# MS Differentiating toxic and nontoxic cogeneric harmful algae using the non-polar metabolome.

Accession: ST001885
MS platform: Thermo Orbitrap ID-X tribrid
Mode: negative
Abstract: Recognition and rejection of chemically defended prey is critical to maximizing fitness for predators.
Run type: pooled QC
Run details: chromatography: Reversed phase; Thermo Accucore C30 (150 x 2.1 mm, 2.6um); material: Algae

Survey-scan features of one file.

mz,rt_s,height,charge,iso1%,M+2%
951.545,332,2.4e5,-,-,-
239.060,332,2.3e5,-,-,-
595.542,332,1.3e5,1,52,-
345.104,332,1.8e5,-,-,-
952.548,333,2.5e5,-,-,-
694.563,333,2.2e5,1,45,-
969.547,334,5.0e5,-,-,-
884.564,334,5.6e5,1,53,11
697.468,335,5.3e5,1,30,-
1009.555,335,1.9e5,1,66,-
719.594,335,1.6e5,1,52,-
799.582,335,1.5e5,-,-,-
696.471,335,1.2e5,-,-,-
691.501,336,5.7e5,1,38,-
789.565,336,4.4e5,1,39,-
1153.942,336,6.3e5,1,74,33
1179.941,336,2.1e5,1,79,-
645.495,336,1.9e5,1,33,-
1152.946,336,1.8e5,-,-,-
899.533,336,1.5e5,1,85,-
757.562,336,1.3e5,-,-,-
982.527,336,1.1e5,-,-,-
787.594,337,2.9e5,1,56,-
745.610,337,2.3e5,1,52,-
585.473,337,1.7e5,-,-,-
358.994,337,1.3e5,-,-,-
1018.513,337,3.7e5,1,72,19
750.550,337,1.1e5,1,53,-
1179.958,338,2.6e5,1,99,35
805.620,338,1.9e5,1,62,-
535.474,338,1.6e5,1,46,-
1205.957,338,1.3e5,-,-,-
610.541,339,1.7e5,-,-,-
1089.668,339,1.4e5,-,-,-
997.693,339,1.2e5,1,85,-
1006.003,339,6.1e5,1,67,25
942.660,339,3.2e5,1,52,37
1860.380,339,3.2e5,1,118,73
1121.695,339,2.3e5,1,68,41
881.652,339,1.7e5,1,57,-
955.535,339,1.4e5,-,-,-
1011.571,339,1.4e5,-,-,-
611.489,340,3.9e5,1,53,-
1205.975,340,3.6e5,1,78,39
985.544,340,2.5e5,-,-,-
1231.974,340,1.9e5,1,85,-
759.626,341,1.8e5,1,48,-
981.524,341,1.5e5,-,-,-
970.562,341,1.4e5,-,-,-
691.661,341,1.3e5,1,46,-
847.646,341,1.1e5,1,54,-
737.536,341,1.1e5,-,-,-
830.592,341,7.0e5,1,52,18
663.630,341,2.9e5,1,36,-
593.487,341,2.7e5,1,30,-
1088.664,341,2.5e5,-,-,-
691.599,341,2.2e5,1,39,-
405.017,341,1.8e5,-,-,-
1045.666,342,6.4e5,1,63,19
240.060,342,2.4e5,-,-,-
745.578,342,2.0e5,1,63,-
173.435,342,1.7e5,-,-,-
751.584,342,1.4e5,1,65,-
596.545,342,1.1e5,-,-,-
314.078,342,4.6e5,-,-,-
515.472,342,3.3e5,1,49,41
951.235,342,2.9e5,1,68,34
387.097,342,2.5e5,-,-,-
639.477,342,2.5e5,1,42,-
505.011,342,1.6e5,-,-,-
595.541,342,1.5e5,-,-,-
1273.309,342,1.4e5,1,74,-
224.028,342,1.4e5,-,-,-
547.399,342,1.4e5,-,-,-
297.047,342,1.4e5,-,-,-
1025.254,342,1.3e5,1,87,68
542.492,342,1.1e5,-,-,-
1239.282,343,6.4e5,1,69,44
777.600,343,6.3e5,1,53,14
591.404,343,2.1e5,1,39,-
565.405,343,1.7e5,-,-,-
807.578,343,1.2e5,-,-,-
1237.283,344,5.3e5,1,92,-
731.528,344,1.6e5,1,49,-
248.961,344,1.3e5,-,-,-
1264.300,344,1.9e5,1,105,92
891.578,345,1.6e5,-,-,-
723.484,345,1.4e5,-,-,-
705.512,345,1.3e5,-,-,-
845.587,345,1.1e5,-,-,-
1361.288,345,5.8e5,1,120,-
1832.050,345,3.9e5,1,142,-
815.589,345,2.1e5,1,50,-
628.551,345,1.2e5,-,-,-
1896.082,346,1.4e5,1,100,81
691.501,346,1.2e5,-,-,-
973.512,346,7.2e5,1,59,33
1000.529,346,2.9e5,1,54,-
1095.523,346,1.4e5,1,91,-
1057.504,346,1.1e5,1,80,-
705.579,347,3.7e5,1,56,-
1115.540,347,1.7e5,1,49,-
1991.074,347,1.3e5,1,90,66
742.530,347,1.1e5,-,-,-
841.605,347,2.5e5,1,85,-
200.859,347,1.3e5,-,-,-
1119.515,348,3.1e5,1,64,19
678.529,350,5.9e5,1,39,-
1549.084,350,2.1e5,1,94,76
600.512,350,3.6e5,1,28,28
988.710,350,2.5e5,1,67,-
173.436,350,1.6e5,-,-,-
804.576,351,6.3e5,1,51,17
789.565,351,1.4e5,1,69,-
212.911,351,1.4e5,-,-,-
192.989,351,1.2e5,-,-,-
825.604,351,1.2e5,1,54,-
653.584,351,1.1e5,-,-,-
715.533,351,1.1e5,-,-,-
967.508,351,3.5e5,1,78,-
921.503,351,1.7e5,1,93,-
749.605,351,1.7e5,-,-,-
1576.049,352,2.4e5,1,78,87
748.503,352,2.2e5,-,-,-
775.621,352,2.1e5,1,53,-
970.528,352,1.3e5,-,-,-
1293.298,352,1.2e5,1,93,91
680.515,352,6.4e5,-,-,-
682.562,352,6.1e5,1,45,10
1258.005,352,4.6e5,1,69,30
608.526,352,1.6e5,-,-,-
796.540,352,1.3e5,1,47,-
750.550,352,1.3e5,-,-,-
593.082,352,1.2e5,-,-,-
1284.004,352,1.1e5,-,-,-
1257.008,352,1.1e5,-,-,-
551.517,353,2.7e5,1,41,-
1053.533,353,1.2e5,-,-,-
827.589,354,1.1e5,1,67,-
838.307,354,5.0e5,1,34,-
159.975,354,2.1e5,-,-,-
1123.710,354,1.3e5,1,83,-
999.697,355,1.3e5,1,76,-
699.568,355,1.2e5,-,-,-
707.527,356,3.4e5,1,39,-
830.592,356,2.8e5,1,60,-
1368.731,356,1.5e5,1,75,34
1346.749,357,3.1e5,1,73,31
1382.750,357,1.4e5,1,79,34
997.555,358,2.0e5,1,85,-
709.562,359,1.4e5,1,45,-
977.490,359,1.2e5,1,68,-
663.629,359,1.7e5,-,-,-
677.645,359,1.1e5,1,63,-
633.619,360,3.8e5,1,47,-
1255.702,360,2.5e5,1,63,27
817.657,360,2.5e5,1,52,-
647.635,360,1.3e5,1,65,-
1145.731,360,1.2e5,1,77,-
291.008,361,1.5e5,-,-,-
731.528,361,1.2e5,1,62,-
667.515,361,2.2e5,1,40,-
717.548,362,6.9e5,1,43,12
785.536,362,2.4e5,1,38,-
716.552,362,2.1e5,-,-,-
1063.564,362,1.6e5,1,97,31
998.577,362,1.5e5,1,33,-
1375.302,364,1.3e5,1,102,-
299.099,365,3.6e5,-,-,-
455.014,365,1.3e5,-,-,-
719.594,365,3.9e5,1,42,-
345.104,365,1.7e5,-,-,-
323.013,365,1.5e5,-,-,-
1147.713,366,4.6e5,1,68,31
223.029,366,1.2e5,-,-,-
791.616,366,1.9e5,1,48,-
239.060,366,1.5e5,-,-,-
680.515,366,1.4e5,-,-,-
681.512,367,6.0e5,1,46,10
248.961,367,3.0e5,-,-,-
293.176,367,2.7e5,-,-,-
945.647,367,2.0e5,-,-,-
655.496,367,4.7e5,1,38,-
919.631,367,1.3e5,-,-,-
629.547,368,4.2e5,1,32,-
883.667,368,3.8e5,1,52,-
693.531,368,3.6e5,1,48,-
1180.117,368,3.2e5,1,76,-
638.553,368,2.5e5,1,46,58
566.551,368,1.9e5,1,50,-
752.531,368,1.3e5,-,-,-
762.548,368,1.2e5,-,-,-
744.557,368,1.2e5,-,-,-
1018.512,369,2.1e5,1,79,-
946.650,369,1.2e5,-,-,-
723.484,369,2.1e5,1,39,-
749.499,369,1.9e5,-,-,-
898.579,370,1.6e5,1,41,-
677.545,370,1.6e5,1,53,-
818.592,370,6.2e5,1,61,16
611.564,370,4.0e5,-,-,-
1431.879,370,3.6e5,1,79,-
723.535,370,3.4e5,1,68,-
997.581,370,2.5e5,1,62,-
1962.150,370,1.6e5,-,-,-
775.515,370,1.2e5,-,-,-
696.578,371,5.9e5,1,65,10
1082.560,371,4.6e5,1,33,-
997.583,371,2.3e5,1,67,-
1161.562,371,1.3e5,1,76,-
1108.588,371,1.3e5,1,65,-
1121.698,371,1.2e5,1,72,-
1001.543,372,4.6e5,1,72,53
1576.132,372,3.1e5,1,113,68
810.556,372,3.0e5,1,46,-
1963.151,372,2.6e5,1,73,40
1433.886,372,2.2e5,-,-,-
173.435,372,2.1e5,-,-,-
1028.561,372,2.1e5,1,98,-
764.566,372,2.0e5,1,47,-
1143.572,372,1.6e5,-,-,-
1334.750,372,1.5e5,1,75,-
1066.577,372,1.3e5,1,65,-
1123.554,372,1.2e5,1,87,-
1063.564,372,1.2e5,1,78,-
1663.154,372,1.1e5,1,85,-
1259.749,372,1.1e5,1,100,-
933.683,372,4.9e5,1,76,23
707.528,372,1.5e5,-,-,-
1396.766,373,5.0e5,1,80,44
1147.546,373,2.6e5,1,68,32
173.435,373,1.5e5,-,-,-
165.041,373,3.6e5,-,-,-
1338.319,373,1.7e5,1,92,99
1418.749,373,1.6e5,1,59,-
954.705,374,3.8e5,1,66,-
239.060,375,6.5e5,-,-,-
935.518,375,4.6e5,1,65,19
1014.726,375,3.8e5,1,73,27
1311.302,375,3.3e5,1,107,-
1266.793,375,2.3e5,1,83,-
1347.326,375,1.6e5,1,108,-
959.699,375,1.4e5,1,83,-
313.079,375,7.4e5,-,-,-
165.041,375,5.8e5,-,-,-
223.029,375,5.2e5,-,-,-
1313.300,375,4.7e5,1,96,62
881.508,375,2.9e5,1,56,-
314.078,375,1.6e5,-,-,-
315.075,375,1.3e5,-,-,-
387.097,376,1.6e5,-,-,-
1025.254,376,1.3e5,1,89,64
1115.670,376,1.2e5,1,43,-
996.676,377,2.9e5,1,61,23
1955.066,378,1.9e5,-,-,-
1957.066,378,1.5e5,-,-,-
1657.032,378,2.7e5,1,73,65
1929.983,379,7.2e5,1,129,-
1101.468,379,4.1e5,1,92,54
992.488,379,3.3e5,1,41,-
977.462,379,1.9e5,1,78,84
1945.977,379,1.6e5,1,145,-
1471.346,379,1.1e5,1,99,-
1013.576,380,2.9e5,-,-,-
1071.473,380,2.1e5,1,68,32
791.616,380,1.3e5,1,72,-
825.531,380,3.6e5,1,57,20
827.514,380,2.1e5,1,44,-
1656.031,380,2.0e5,-,-,-
1073.710,380,1.9e5,-,-,-
1123.714,381,3.6e5,1,73,26
1367.317,381,1.4e5,1,116,-
1569.038,381,1.3e5,1,85,50
756.547,381,2.6e5,-,-,-
773.630,381,2.2e5,1,58,-
993.705,381,1.3e5,1,77,-
1481.895,382,1.7e5,1,84,53
358.994,382,1.2e5,-,-,-
1147.747,383,5.3e5,1,83,40
1281.832,383,2.8e5,1,81,32
1956.066,383,2.2e5,-,-,-
818.592,383,2.2e5,1,42,-
1954.063,383,1.2e5,-,-,-
1032.442,383,1.6e5,-,-,-
1958.068,383,1.3e5,-,-,-
1114.815,384,1.4e5,1,78,59
1348.766,384,1.4e5,1,78,-
851.641,384,1.2e5,1,71,-
1125.549,385,5.8e5,1,93,42
1034.440,385,1.5e5,-,-,-
1028.561,385,1.4e5,1,50,-
1031.439,385,2.5e5,-,-,-
1071.715,385,1.7e5,1,72,-
1001.543,386,3.4e5,1,79,40
815.626,386,3.2e5,1,55,-
833.652,386,5.5e5,1,52,17
1316.808,386,4.0e5,1,85,30
1033.438,386,2.3e5,-,-,-
1141.685,386,1.5e5,1,67,-
1254.793,386,1.2e5,-,-,-
1210.006,387,5.8e5,1,58,-
724.503,387,2.1e5,-,-,-
1581.083,387,1.9e5,-,-,-
1362.966,387,1.8e5,1,55,-
859.667,387,5.7e5,1,59,19
719.532,387,4.4e5,1,36,-
1407.878,387,4.0e5,1,87,42
1307.847,387,2.9e5,1,58,-
1025.586,387,1.5e5,1,64,-
673.526,387,1.1e5,-,-,-
927.469,388,6.6e5,1,71,40
1455.913,388,5.6e5,1,91,50
901.693,388,3.2e5,1,60,-
930.470,388,2.6e5,-,-,-
975.683,388,2.5e5,1,51,-
999.697,388,2.3e5,-,-,-
722.594,388,2.1e5,1,48,-
173.436,388,1.9e5,-,-,-
613.505,388,1.8e5,-,-,-
1151.539,388,1.4e5,-,-,-
677.645,388,1.4e5,-,-,-
1235.024,388,1.3e5,-,-,-
579.535,388,1.2e5,-,-,-
1607.097,388,1.2e5,-,-,-
1013.731,388,1.1e5,-,-,-
719.583,388,5.7e5,1,52,-
710.594,388,5.6e5,1,43,-
1236.021,388,4.1e5,1,78,39
1520.105,388,3.6e5,1,108,58
629.491,388,2.0e5,1,36,-
647.635,388,1.9e5,1,31,-
947.662,388,1.7e5,1,59,-
467.448,388,1.4e5,-,-,-
619.567,388,1.3e5,-,-,-
1003.713,388,1.1e5,-,-,-
749.703,388,1.1e5,-,-,-
1262.020,389,2.0e5,1,76,-
985.699,389,1.3e5,1,58,-
750.519,389,1.2e5,-,-,-
751.515,390,4.6e5,1,38,-
293.176,390,4.2e5,1,18,-
248.961,390,3.6e5,-,-,-
1288.036,390,3.2e5,1,112,46
543.504,390,3.2e5,1,31,31
949.678,390,2.7e5,1,51,-
755.539,390,2.6e5,1,58,-
745.599,390,2.3e5,1,44,-
967.689,390,2.0e5,1,64,-
743.677,390,1.9e5,1,58,-
1234.044,390,1.7e5,1,88,-
174.956,390,1.6e5,-,-,-
825.662,390,1.5e5,1,71,-
761.703,390,1.4e5,1,62,-
481.463,390,1.4e5,-,-,-
709.563,390,1.3e5,-,-,-
1261.041,390,1.3e5,-,-,-
667.509,390,1.1e5,-,-,-
765.568,390,7.3e5,1,49,14
925.693,390,6.1e5,1,63,23
1262.037,390,4.6e5,1,79,43
705.677,390,4.4e5,1,45,-
951.709,390,3.4e5,1,69,-
1062.065,390,3.0e5,1,69,-
973.679,390,2.7e5,1,64,-
869.688,390,2.4e5,1,60,-
825.640,390,1.9e5,1,67,-
723.578,390,1.9e5,1,52,-
779.616,390,1.5e5,-,-,-
1148.055,390,1.4e5,1,74,-
943.688,390,1.3e5,1,67,-
713.557,390,1.3e5,-,-,-
569.022,390,1.2e5,-,-,-
747.724,390,1.1e5,-,-,-
733.708,390,1.1e5,-,-,-
809.575,391,4.9e5,1,47,-
801.662,391,3.6e5,1,64,-
877.608,391,3.4e5,1,49,-
1039.602,391,2.4e5,1,61,-
969.704,391,1.9e5,-,-,-
799.646,391,1.7e5,1,70,-
715.573,391,1.6e5,1,59,-
708.547,391,1.6e5,-,-,-
665.536,391,1.5e5,-,-,-
921.704,391,1.4e5,-,-,-
919.688,391,1.3e5,1,64,-
808.578,391,1.3e5,-,-,-
947.720,391,1.2e5,1,55,-
895.704,391,1.2e5,-,-,-
709.543,391,7.7e5,1,49,-
623.573,391,6.4e5,1,37,-
675.666,391,5.4e5,1,61,-
1084.729,391,3.1e5,1,59,-
961.638,391,2.5e5,-,-,-
791.583,391,2.2e5,1,57,-
955.545,391,1.4e5,-,-,-
1331.848,392,1.8e5,1,82,-
907.602,392,1.8e5,-,-,-
885.683,392,1.6e5,-,-,-
835.590,392,1.4e5,-,-,-
297.047,392,1.8e5,-,-,-
